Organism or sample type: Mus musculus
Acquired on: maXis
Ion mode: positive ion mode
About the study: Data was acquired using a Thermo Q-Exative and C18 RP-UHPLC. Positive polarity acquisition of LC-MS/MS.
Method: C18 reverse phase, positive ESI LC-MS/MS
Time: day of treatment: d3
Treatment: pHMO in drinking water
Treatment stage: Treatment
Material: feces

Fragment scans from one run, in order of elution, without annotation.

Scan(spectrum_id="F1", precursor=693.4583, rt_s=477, peak_mz=[693.4546,656.9233,656.4183,690.4348,691.4324,117.0899,345.1949,657.4183,663.4327,627.4289,657.9213,321.2042,496.5256,93.0695,234.1787,449.2303,657.9569,87.0428], RelativeIntensity=[1000,478,384,179,148,144,139,115,112,98,97,91,91,90,88,84,82,81])

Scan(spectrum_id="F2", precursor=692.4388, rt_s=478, peak_mz=[692.4371,656.4291,656.9294,657.4353,131.0700,690.4429,627.4224,689.9246,670.4558,339.2263,70.8964,321.2117,365.2428,646.8249,149.0767,177.1173,345.1863,175.1348], RelativeIntensity=[1000,425,293,150,117,110,106,93,90,86,79,76,71,71,70,69,67,66])

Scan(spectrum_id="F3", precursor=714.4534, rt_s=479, peak_mz=[714.4535,131.0688,437.2683,678.4412,670.9655,678.9510,207.1262,373.2332,150.9515,655.1177,377.2072,172.1053,306.2827,385.2031,346.1920,478.8078,712.5358,712.3366], RelativeIntensity=[1000,250,250,247,231,218,216,172,164,164,155,153,153,149,147,147,145,143])

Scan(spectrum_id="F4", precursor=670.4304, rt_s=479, peak_mz=[670.4293,634.4228,634.9149,635.4236,131.0731,667.4172,605.9079,610.7518,668.4256,605.4205,642.4240,216.1185,272.1868,278.0759,97.0658,186.1280,396.8917,567.3795], RelativeIntensity=[1000,330,293,105,95,80,63,51,51,51,41,41,41,41,40,39,39,39])

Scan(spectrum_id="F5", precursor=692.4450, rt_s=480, peak_mz=[692.4424,656.4297,131.0701,656.9344,657.4318,663.4378,367.3478,117.0937,603.4009,689.9526,139.1187,103.0767,596.8945,468.3211,689.4305,344.2409,257.1496,464.2473], RelativeIntensity=[1000,162,137,121,100,100,76,75,68,65,63,62,62,61,60,60,58,56])

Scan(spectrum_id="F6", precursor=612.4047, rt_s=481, peak_mz=[612.4040,583.4057,583.9031,552.0321,331.1774,117.0901,584.4061,175.0953,552.3924,596.4711,597.8411,102.8690,545.3993,105.0704,273.1613,311.6696,401.1321,422.2543], RelativeIntensity=[1000,94,73,49,40,38,34,24,24,24,24,24,24,23,22,22,22,21])

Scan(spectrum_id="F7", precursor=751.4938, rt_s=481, peak_mz=[751.4937,722.4917,273.1778,435.2285,715.4701,108.0852,175.1375,722.9844,447.3135,691.4751,722.5367,109.0754,417.3544,749.5264,116.0645,413.2545,540.8011,503.1687], RelativeIntensity=[1000,60,54,52,49,48,46,44,44,39,39,33,33,31,30,30,30,29])

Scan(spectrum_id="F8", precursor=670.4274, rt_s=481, peak_mz=[670.4265,634.4158,634.9160,668.3885,117.0948,635.4260,667.4214,355.1997,415.7112,645.9044,611.0867,603.8933,667.8840,131.0727,556.2116,133.0911,610.7397,158.9098], RelativeIntensity=[1000,463,248,243,183,171,167,124,121,121,119,118,110,109,106,102,102,101])

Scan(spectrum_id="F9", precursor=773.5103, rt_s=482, peak_mz=[773.5066,117.0912,393.2169,744.5071,447.3051,175.1369,654.3881,352.1639,421.2112,157.1105,683.4377,769.0699,333.2424,97.0676,771.9562,319.1295,87.0434,644.0062], RelativeIntensity=[1000,62,49,47,35,33,28,27,27,26,26,26,25,24,24,24,23,23])

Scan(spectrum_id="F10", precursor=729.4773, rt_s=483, peak_mz=[729.4764,117.0907,701.4744,186.1270,115.0770,337.2220,157.1041,694.9791,275.1156,175.1357,313.2004,449.2396,391.2043,157.1239,325.2115,255.1542,727.4654,700.4636], RelativeIntensity=[1000,27,24,22,22,20,20,19,19,16,16,16,16,15,15,15,15,14])

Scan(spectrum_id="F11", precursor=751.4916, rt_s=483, peak_mz=[751.4915,722.4885,117.0922,325.2116,722.9864,175.1355,389.2598,157.1049,233.1774,493.2726,725.4396,423.1769,662.9379,729.5204,319.1352,222.9091,355.2320,175.1035], RelativeIntensity=[1000,20,20,19,19,18,18,18,18,18,17,16,15,15,14,14,14,14])

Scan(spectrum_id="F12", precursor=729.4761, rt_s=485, peak_mz=[729.4742,700.4744,117.0910,700.9774,233.1770,701.4773,108.0873,391.1997,727.4653,306.2883,153.1062,103.0393,724.0254,449.2353,333.1590,331.2147,325.2109,587.3649], RelativeIntensity=[1000,41,37,28,26,23,22,19,19,18,17,15,15,15,15,14,14,14])

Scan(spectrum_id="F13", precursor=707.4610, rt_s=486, peak_mz=[707.4603,678.4586,108.0859,175.1343,117.0935,678.9619,705.4681,103.0399,704.4611,289.1331,695.4224,672.4435,619.4638,679.9692,255.0601,347.1718,447.2869,551.3473], RelativeIntensity=[1000,38,27,23,22,20,15,13,12,12,12,12,9,9,9,9,9,9])

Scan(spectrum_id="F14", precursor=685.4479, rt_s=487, peak_mz=[685.4473,117.0927,656.4491,625.7465,175.1365,656.9484,361.1877,477.2664,625.4502,419.2266,683.4341,626.0718,389.2499,327.2751,420.2314,122.1158,329.2020,99.0837], RelativeIntensity=[1000,35,33,29,25,24,23,20,19,18,18,15,14,13,13,13,11,10])

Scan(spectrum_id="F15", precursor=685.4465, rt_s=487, peak_mz=[685.4454,361.1882,656.4407,117.0911,656.9397,657.4440,447.2968,477.2643,108.0876,419.2240,657.0297,163.0977,325.2174,303.1459,215.1466,135.1039,507.3169,683.4366], RelativeIntensity=[1000,38,35,33,28,27,27,21,21,21,18,17,16,16,15,14,13,13])

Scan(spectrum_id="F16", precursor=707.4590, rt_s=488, peak_mz=[707.4591,678.9537,117.0908,331.2123,678.4548,186.1257,319.1931,695.4261,103.0373,317.1757,447.2987,405.2133,679.4609,233.1812,289.1218,108.0881,705.4422,347.1701], RelativeIntensity=[1000,49,34,32,27,27,23,22,21,20,20,19,19,18,18,18,17,16])

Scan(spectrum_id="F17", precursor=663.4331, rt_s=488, peak_mz=[663.4315,634.4304,634.9318,325.2137,375.2016,278.1911,549.3264,103.0373,317.1565,157.1257,115.0738,117.0935,661.4636,175.1331,313.2060,491.2837,361.7145,447.2917], RelativeIntensity=[1000,79,53,27,21,20,19,18,18,18,17,16,15,15,15,14,14,14])

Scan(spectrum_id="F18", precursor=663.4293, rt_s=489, peak_mz=[663.4297,634.4296,634.9250,117.0910,375.1968,447.2960,325.2108,317.1548,389.2577,367.2708,99.0960,175.1343,233.1767,291.2145,331.2130,505.3372,656.3737,379.2365], RelativeIntensity=[1000,51,39,29,29,25,20,17,12,12,12,12,12,12,12,12,11,11])

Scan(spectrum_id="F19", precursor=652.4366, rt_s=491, peak_mz=[433.2402,133.0842,619.3967,117.0900,103.0390,596.3758,491.2897,597.0580,607.3660,161.0838,389.2451,549.3220,434.2302,433.1421,145.1115,371.2514,583.3899,373.2335], RelativeIntensity=[1000,898,815,767,745,736,661,560,542,524,502,493,449,423,410,401,401,392])

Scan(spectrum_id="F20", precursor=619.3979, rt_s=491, peak_mz=[619.3967,337.2354,540.0086,393.9728,475.9958,331.9514,457.9826,415.9704,541.0057,455.9890,558.0098,329.2098,329.9641,307.2243,557.3839,583.3916,584.3998,180.0616], RelativeIntensity=[1000,934,579,522,484,475,459,437,411,380,374,348,335,313,285,285,275,266])

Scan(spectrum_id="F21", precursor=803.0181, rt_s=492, peak_mz=[803.0172,183.1385,233.1752,773.5298,127.1100,424.1615,774.0283,313.2002,502.8262,226.9464,117.0890,329.1958,393.2068,237.1385,768.5066,204.1550,299.1515,110.1121], RelativeIntensity=[1000,111,72,58,48,45,40,38,38,38,37,36,36,35,34,33,33,33])

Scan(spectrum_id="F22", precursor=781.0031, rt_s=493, peak_mz=[781.0060,751.9822,175.1352,108.0842,99.0820,341.1836,655.1727,751.5000,778.9938,137.1070,667.3872,186.1221,109.0757,374.4277,760.4487,345.8892,195.1531,337.2737], RelativeIntensity=[1000,68,57,56,51,40,40,38,37,37,37,35,35,35,34,34,33,32])

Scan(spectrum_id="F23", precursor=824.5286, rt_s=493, peak_mz=[824.5245,822.4858,175.1321,291.2142,822.0343,822.5341,574.9425,816.8476,173.1302,224.1130,331.2151,115.0753,817.1544,268.7525,447.2937,117.0923,318.9787,652.4010], RelativeIntensity=[1000,89,85,85,70,60,58,55,54,54,54,53,53,52,52,52,52,52])

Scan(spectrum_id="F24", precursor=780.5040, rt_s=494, peak_mz=[780.5030,751.5159,99.0828,117.0923,157.1268,175.1354,319.1432,752.4993,752.9919,446.2895,751.9919,778.5123,151.0625,718.1199,291.1396,389.2434,186.1249,609.3324], RelativeIntensity=[1000,42,33,33,31,31,27,26,24,24,23,22,22,21,21,21,20,19])

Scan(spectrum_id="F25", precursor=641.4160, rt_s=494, peak_mz=[641.4155,612.4090,612.9255,240.9220,121.0999,581.7039,367.2211,389.2472,615.8574,557.4130,371.1946,391.2198,586.7216,157.0981,117.0543,613.9065,611.4080,363.2401], RelativeIntensity=[1000,73,42,38,37,37,33,32,31,29,27,27,27,27,26,26,26,25])

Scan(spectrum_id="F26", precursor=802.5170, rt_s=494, peak_mz=[802.5159,117.0893,800.5112,173.0779,769.4656,157.1001,774.0995,103.0409,131.0739,97.1013,177.1104,165.1266,276.1584,770.9888,108.0855,144.0742,218.9382,215.0173], RelativeIntensity=[1000,56,48,47,38,34,32,32,32,30,30,28,28,27,27,26,25,25])

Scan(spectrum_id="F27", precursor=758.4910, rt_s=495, peak_mz=[758.4884,729.9880,133.0867,729.4783,756.4570,755.4482,175.1336,721.1383,725.4475,116.0711,333.1558,313.1943,486.3584,178.0562,421.8025,108.0690,137.1048,730.1992], RelativeIntensity=[1000,26,24,24,20,20,20,18,18,16,16,15,15,14,14,14,14,14])

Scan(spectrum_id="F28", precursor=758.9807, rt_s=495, peak_mz=[758.9809,117.0900,729.4739,103.0414,233.1739,275.1476,729.9808,175.1364,730.9850,108.0853,730.4800,389.2404,131.0651,722.9705,391.1806,332.6953,632.9357,755.4547], RelativeIntensity=[1000,40,37,28,26,25,24,24,24,23,22,22,20,17,17,17,16,16])

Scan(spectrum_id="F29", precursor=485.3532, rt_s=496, peak_mz=[485.3535,483.3742,159.9239,403.1927,463.2392,283.3125,351.2211,397.9132,451.2352,203.1154,337.1628,195.0573,338.8660,344.8239,353.2846,385.2039,133.0641,202.1785], RelativeIntensity=[1000,41,40,39,36,35,35,35,35,34,34,33,33,33,33,33,32,32])

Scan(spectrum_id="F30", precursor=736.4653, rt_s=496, peak_mz=[736.4656,707.4606,117.0880,108.0832,87.0409,707.9677,157.1240,734.4728,175.1315,292.0382,716.1235,733.6411,197.1144,157.1035,173.1146,205.1263,351.2285,145.0970], RelativeIntensity=[1000,32,32,31,29,25,17,17,16,13,13,13,12,12,12,12,12,12])
